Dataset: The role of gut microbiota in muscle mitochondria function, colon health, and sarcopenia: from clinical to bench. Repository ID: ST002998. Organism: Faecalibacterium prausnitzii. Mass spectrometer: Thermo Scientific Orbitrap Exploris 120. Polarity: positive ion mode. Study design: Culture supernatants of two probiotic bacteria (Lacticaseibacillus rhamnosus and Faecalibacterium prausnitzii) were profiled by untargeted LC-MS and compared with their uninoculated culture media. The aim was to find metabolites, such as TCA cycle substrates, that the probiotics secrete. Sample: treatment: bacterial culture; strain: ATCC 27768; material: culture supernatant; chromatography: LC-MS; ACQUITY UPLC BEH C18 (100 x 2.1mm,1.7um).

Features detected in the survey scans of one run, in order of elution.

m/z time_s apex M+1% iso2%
939.9 281 6.7e5 59 -
402.2 281 6.0e5 - -
338.7 281 5.0e5 - -
1050.4 281 3.8e5 - -
786.3 281 3.1e5 44 -
552.8 281 2.6e5 - -
1001.9 281 2.6e5 - -
927.4 281 2.6e5 - -
1002.4 281 2.4e5 - -
323.2 281 2.4e5 - -
401.7 281 2.3e5 - -
1070.4 281 2.1e5 - -
586.3 281 1.9e5 - -
1059.4 281 1.4e6 25 -
471.2 281 1.3e6 20 -
1058.9 281 1.3e6 47 -
387.7 281 9.0e5 8 -
334.7 281 5.2e5 - -
1049.9 281 3.9e5 62 -
528.2 281 3.6e5 - -
924.4 281 2.4e5 52 -
987.3 281 2.4e5 38 -
366.2 281 2.4e5 - -
924.9 281 2.1e5 - -
582.2 282 4.1e5 - -
388.2 282 3.6e5 - -
423.2 282 2.9e5 - -
558.3 282 2.5e5 - -
986.8 282 2.2e5 - -
517.3 283 1.5e6 26 -
259.2 283 8.3e5 - -
707.2 283 7.9e5 - -
475.8 283 6.0e5 - -
967.4 283 4.5e5 36 -
272.2 283 4.3e5 - -
1031.4 283 3.8e5 64 -
711.3 283 3.7e5 - -
1031.9 283 3.5e5 - -
476.3 283 3.3e5 - -
446.7 283 3.0e5 - -
570.8 283 2.7e5 - -
259.7 283 2.1e5 - -
803.0 283 4.5e5 45 -
1098.9 283 4.3e5 44 -
967.9 283 4.1e5 - -
802.7 283 3.8e5 53 -
803.4 283 3.6e5 - -
1099.4 283 3.6e5 36 -
711.7 283 3.4e5 - -
496.3 283 3.2e5 - -
840.1 283 2.0e5 - -
789.3 283 1.9e5 - -
694.6 284 5.5e5 - -
694.3 284 5.2e5 - -
555.9 284 4.2e5 - -
555.7 284 3.9e5 - -
694.1 284 3.2e5 - -
555.5 284 2.5e5 - -
632.9 284 2.5e5 - -
694.8 284 2.4e5 - -
133.1 285 3.0e6 - -
714.6 285 9.1e5 - -
115.1 285 8.2e5 - -
714.3 285 6.4e5 55 -
714.8 285 6.3e5 - -
597.3 285 4.0e5 - -
415.2 285 3.5e5 - -
597.8 285 3.0e5 - -
214.0 285 2.4e5 - -
375.2 285 2.0e5 - -
599.8 285 1.9e5 - -
291.2 285 2.5e5 - -
229.6 285 2.3e5 - -
570.3 285 2.0e5 - -
443.2 286 2.2e6 - -
497.9 286 1.2e6 - -
278.2 286 6.2e5 - -
718.6 286 5.4e5 - -
540.3 286 5.4e5 - -
289.1 286 3.7e5 - -
498.6 286 3.7e5 - -
489.8 286 3.7e5 - -
726.9 286 1.9e5 - -
498.3 287 1.1e6 - -
264.2 287 9.6e5 - -
308.2 287 7.1e5 - -
250.2 287 4.4e5 - -
228.1 287 4.1e5 - -
640.3 287 3.1e5 - -
319.1 287 2.4e6 18 -
238.2 287 1.5e6 - -
251.1 287 1.3e6 - -
268.2 287 9.1e5 - -
298.2 287 4.5e5 - -
505.8 287 2.8e5 - -
523.3 289 2.8e6 19 -
157.1 289 1.9e6 - -
697.5 289 1.4e6 33 -
188.1 289 1.1e6 - -
621.3 289 7.9e5 - -
795.4 289 7.9e5 - -
292.2 289 7.4e5 - -
70.1 289 5.3e5 - -
266.7 289 9.9e5 - -
371.2 289 9.8e5 27 -
90.1 289 8.4e5 - -
969.5 289 3.4e5 - -
218.2 289 3.4e5 - -
219.1 290 7.7e5 - -
272.2 290 4.9e5 - -
197.1 291 1.2e6 - -
307.7 291 5.8e5 - -
328.2 291 5.7e5 - -
239.1 291 5.9e5 - -
112.1 291 5.3e5 - -
87.1 291 2.4e5 - -
252.1 292 2.7e6 15 -
469.2 292 3.6e5 - -
316.2 292 3.0e5 - -
174.1 293 1.1e6 - -
358.2 293 8.0e5 - -
99.1 293 1.9e5 - -
484.8 293 5.2e5 - -
101.1 293 4.5e5 - -
293.2 293 3.1e5 - -
492.3 294 1.4e6 - -
418.2 294 6.7e5 - -
287.7 294 5.4e5 - -
491.8 295 2.2e6 18 -
301.7 295 4.2e5 - -
289.1 295 2.7e5 - -
169.1 295 1.1e6 - -
369.7 295 9.2e5 - -
208.6 295 6.8e5 - -
133.1 295 6.4e5 - -
498.3 295 5.4e5 - -
355.7 295 3.9e5 - -
212.2 295 3.7e5 - -
405.2 295 2.4e5 - -
745.9 295 2.4e5 - -
555.8 295 2.3e5 - -
367.1 295 2.1e5 - -
223.1 295 2.0e5 - -
289.7 295 2.0e5 - -
497.6 296 1.5e6 - -
497.9 296 1.2e6 - -
285.7 296 6.8e5 - -
146.1 296 2.4e5 - -
372.2 296 2.3e5 - -
416.3 296 2.1e5 - -
284.2 297 2.2e5 - -
321.2 297 7.3e5 - -
218.2 297 4.5e5 - -
307.3 297 2.3e5 - -
332.2 297 1.9e5 - -
285.2 298 7.6e5 30 22
278.7 298 7.3e5 - -
345.2 298 5.3e5 - -
317.2 298 3.3e5 - -
653.4 298 3.1e5 39 -
228.6 298 3.0e5 - -
314.2 298 2.4e5 - -
369.2 298 2.4e5 - -
341.7 298 2.4e5 - -
556.3 298 2.0e5 - -
185.1 299 1.3e6 - -
260.2 299 8.0e5 - -
173.1 299 2.2e5 - -
327.7 299 2.0e5 - -
393.2 299 2.0e5 - -
243.1 299 2.1e6 - -
485.3 299 5.1e5 - -
216.6 299 4.4e5 - -
327.2 299 4.2e5 - -
331.2 299 3.9e5 - -
392.7 299 3.9e5 - -
180.1 299 3.3e5 - -
185.6 299 2.8e5 - -
351.7 299 2.8e5 - -
457.3 299 2.4e5 - -
293.7 299 2.1e5 - -
257.1 300 1.4e6 - -
214.6 300 8.7e5 - -
272.2 300 4.7e5 - -
511.3 300 4.7e5 30 -
428.3 300 4.1e5 - -
243.6 300 4.1e5 - -
257.7 300 2.0e5 - -
412.7 300 2.0e5 - -
386.2 301 1.2e6 17 -
270.7 301 1.1e6 - -
72.1 301 7.1e5 7 -
230.2 301 2.3e5 - -
256.7 301 1.9e5 - -
414.2 301 2.4e6 14 -
341.2 301 1.8e6 18 -
207.6 301 1.8e6 - -
301.7 301 9.3e5 - -
256.2 301 6.0e5 - -
194.1 301 5.8e5 - -
